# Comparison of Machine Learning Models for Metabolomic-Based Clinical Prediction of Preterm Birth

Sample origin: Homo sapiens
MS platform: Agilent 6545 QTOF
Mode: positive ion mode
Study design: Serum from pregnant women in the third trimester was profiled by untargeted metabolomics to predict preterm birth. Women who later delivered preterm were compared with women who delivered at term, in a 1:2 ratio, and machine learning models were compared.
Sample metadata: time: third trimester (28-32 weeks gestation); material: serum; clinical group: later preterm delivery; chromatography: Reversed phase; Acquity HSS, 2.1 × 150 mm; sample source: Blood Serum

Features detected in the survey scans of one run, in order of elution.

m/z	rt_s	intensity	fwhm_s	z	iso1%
135.081	415	5.8e2	4	-	-
449.212	416	4.3e3	3	1	16
222.102	416	3.2e3	2	2	19
157.122	416	2.1e3	4	-	-
271.151	416	2.0e3	4	-	-
132.550	416	1.5e3	4	-	-
298.073	416	1.4e3	4	-	-
203.128	416	1.3e3	4	-	-
153.091	416	1.1e3	4	-	-
149.541	416	9.4e2	3	-	-
112.036	416	8.8e2	3	-	-
287.080	416	8.0e2	3	-	-
125.096	416	2.2e3	4	-	-
142.056	416	1.1e3	4	-	-
355.172	416	6.7e2	5	-	-
289.141	416	6.2e2	12	-	-
219.138	416	8.9e2	4	-	-
226.180	417	2.7e3	3	-	-
244.190	417	2.3e3	4	1	15
137.096	417	1.2e3	7	-	-
186.957	417	6.8e2	56	-	-
223.094	417	9.8e2	4	-	-
423.198	418	1.1e3	4	-	-
279.039	418	1.6e3	4	-	-
355.208	418	1.3e3	3	-	-
158.154	418	1.2e3	3	-	-
247.131	418	8.3e2	11	-	-
113.963	419	2.1e3	170	-	-
256.130	419	7.4e2	3	-	-
279.120	419	1.0e3	5	-	-
193.120	419	1.0e3	6	-	-
265.104	420	8.4e2	4	-	-
337.162	420	6.7e2	10	-	-
169.086	421	2.0e3	15	1	15
123.117	421	8.0e2	8	-	-
139.112	421	6.4e2	11	-	-
253.141	422	2.0e3	5	-	-
209.151	422	1.2e3	4	-	-
121.101	422	7.9e2	12	-	-
101.950	422	7.4e2	61	-	-
151.148	422	7.0e2	4	-	-
259.130	422	8.1e2	6	-	-
167.107	422	7.1e2	8	-	-
284.186	422	5.9e2	4	-	-
265.141	423	1.6e3	15	-	-
283.151	423	1.4e3	5	-	-
442.336	423	8.3e2	6	-	-
186.149	423	7.2e2	3	-	-
61.008	423	6.9e2	74	-	-
241.142	423	6.2e2	5	-	-
142.976	423	6.1e2	32	-	-
211.133	423	9.5e2	5	-	-
337.198	423	8.8e2	4	-	-
158.962	424	2.8e3	88	-	-
249.146	424	2.0e3	10	1	16
313.198	424	1.1e3	4	-	-
292.152	425	1.1e3	4	-	-
579.370	425	1.9e3	10	-	-
236.162	425	1.2e3	9	-	-
291.120	425	2.2e3	4	1	18
623.396	425	2.0e3	9	1	26
535.344	425	1.3e3	9	-	-
491.316	425	9.4e2	9	-	-
221.115	425	7.1e2	8	-	-
269.172	425	6.7e2	8	-	-
253.104	426	2.9e3	4	-	-
251.125	426	2.6e3	11	1	13
191.164	426	9.7e2	3	-	-
96.961	427	5.8e2	59	-	-
285.203	427	8.3e2	4	-	-
171.138	427	6.8e2	3	-	-
253.177	428	1.7e3	4	-	-
668.425	428	5.8e2	9	-	-
367.218	428	1.3e3	9	-	-
153.128	428	8.6e2	3	-	-
263.125	428	2.1e3	4	-	-
389.233	428	1.9e3	6	-	-
251.162	428	1.0e3	15	-	-
341.193	429	3.3e3	4	1	19
667.422	429	2.1e3	10	-	-
423.199	429	1.7e3	4	1	19
408.768	429	7.1e2	8	2	43
490.297	429	2.1e3	5	-	-
269.136	429	1.2e3	6	-	-
389.733	429	8.1e2	9	-	-
185.058	429	5.9e2	2	-	-
411.245	430	1.9e3	9	2	41
117.070	430	1.1e3	4	-	-
142.041	430	8.4e2	3	-	-
121.529	430	7.6e2	2	-	-
711.448	430	1.5e3	9	-	-
145.064	430	1.4e3	4	-	-
261.145	430	8.9e2	5	-	-
292.188	430	7.3e2	3	-	-
169.594	431	6.8e2	5	-	-
238.104	431	6.7e2	3	-	-
270.206	431	6.7e2	3	-	-
376.127	431	6.6e2	5	-	-
404.125	431	6.5e2	5	-	-
227.059	431	3.2e3	4	1	9
359.137	431	3.0e3	4	1	15
221.153	431	1.3e3	4	-	-
755.474	431	9.3e2	9	-	-
369.123	431	8.2e2	4	-	-
203.094	431	7.8e2	4	-	-
799.500	431	6.0e2	10	-	-
329.104	431	4.3e3	3	1	14
239.164	431	4.1e3	4	1	14
171.101	431	2.7e3	4	-	-
603.281	431	2.5e3	2	1	28
158.154	431	2.1e3	4	-	-
292.211	431	2.1e3	4	1	22
328.097	431	1.9e3	4	-	-
615.307	431	1.5e3	3	1	25
609.291	431	1.3e3	3	1	32
602.274	431	1.3e3	2	-	-
320.182	431	1.1e3	4	-	-
889.484	431	9.4e2	2	1	46
381.119	431	6.6e2	5	-	-
125.096	432	2.7e3	3	-	-
185.570	432	2.4e3	5	2	19
382.144	432	1.5e3	4	-	-
301.198	432	1.2e3	12	-	-
107.085	432	7.9e2	4	-	-
165.056	432	6.9e2	4	-	-
354.158	432	6.1e2	4	-	-
370.129	432	8.4e2	5	-	-
430.780	432	7.5e2	11	-	-
91.054	432	5.8e2	4	-	-
373.218	433	2.2e3	6	1	25
535.286	433	1.0e3	5	1	33
276.130	433	7.0e2	4	-	-
452.794	433	6.7e2	12	2	49
433.260	433	1.8e3	10	2	42
455.272	433	1.8e3	9	2	43
321.166	433	1.3e3	7	-	-
353.193	433	9.1e2	5	-	-
277.120	433	7.8e2	3	-	-
477.285	434	1.3e3	8	2	52
181.086	434	2.9e3	3	-	-
223.096	434	2.6e3	3	1	13
466.314	434	1.1e3	4	-	-
499.298	434	9.9e2	8	2	63
488.299	434	9.8e2	4	-	-
285.167	434	9.0e2	6	-	-
543.323	434	6.3e2	10	-	-
263.088	434	5.7e2	4	-	-
478.351	435	1.1e3	3	1	29
531.283	435	9.2e2	3	-	-
521.312	435	7.1e2	10	-	-
339.177	435	6.7e2	5	-	-
266.146	435	3.2e3	3	2	26
57.069	435	8.8e2	5	-	-
219.159	436	2.5e3	4	-	-
127.112	436	2.3e3	4	-	-
131.002	436	2.2e3	4	-	-
248.117	436	1.1e3	3	-	-
313.096	436	1.1e3	4	-	-
217.120	436	9.6e2	4	-	-
375.220	436	6.5e2	3	-	-
167.143	436	2.3e3	4	-	-
347.208	436	1.5e3	2	2	42
327.140	436	1.2e3	6	-	-
172.028	436	1.2e3	5	-	-
170.084	436	9.8e2	4	-	-
109.101	436	9.1e2	5	-	-
150.072	436	7.9e2	4	-	-
246.119	436	6.9e2	3	-	-
521.262	436	6.2e2	3	-	-
188.000	436	2.4e3	4	-	-
241.141	436	2.2e3	4	-	-
291.156	436	1.7e3	7	1	17
320.101	436	1.3e3	4	-	-
255.114	437	1.1e3	4	-	-
175.080	437	6.5e2	5	-	-
209.115	437	1.7e3	5	-	-
345.224	437	1.6e3	9	1	20
445.276	438	1.9e3	7	1	22
389.250	439	3.0e3	12	-	-
433.276	439	1.9e3	10	-	-
267.156	439	1.1e3	13	-	-
219.174	439	1.1e3	3	-	-
266.179	439	9.0e2	8	-	-
378.151	440	8.1e2	3	-	-
213.147	441	4.7e3	4	1	10
477.300	441	1.3e3	11	1	25
351.177	441	1.1e3	7	-	-
337.198	441	7.9e2	6	-	-
185.154	441	1.7e3	4	-	-
123.116	441	9.4e2	4	-	-
132.567	441	7.6e2	4	-	-
123.081	441	1.0e3	9	-	-
117.091	441	9.5e2	4	-	-
499.229	442	4.5e3	3	1	21
105.033	442	4.0e3	4	-	-
249.109	442	1.8e3	5	1	20
255.157	442	1.4e3	4	-	-
275.124	442	7.9e2	6	-	-
567.216	442	1.6e3	2	1	26
277.083	442	1.4e3	4	-	-
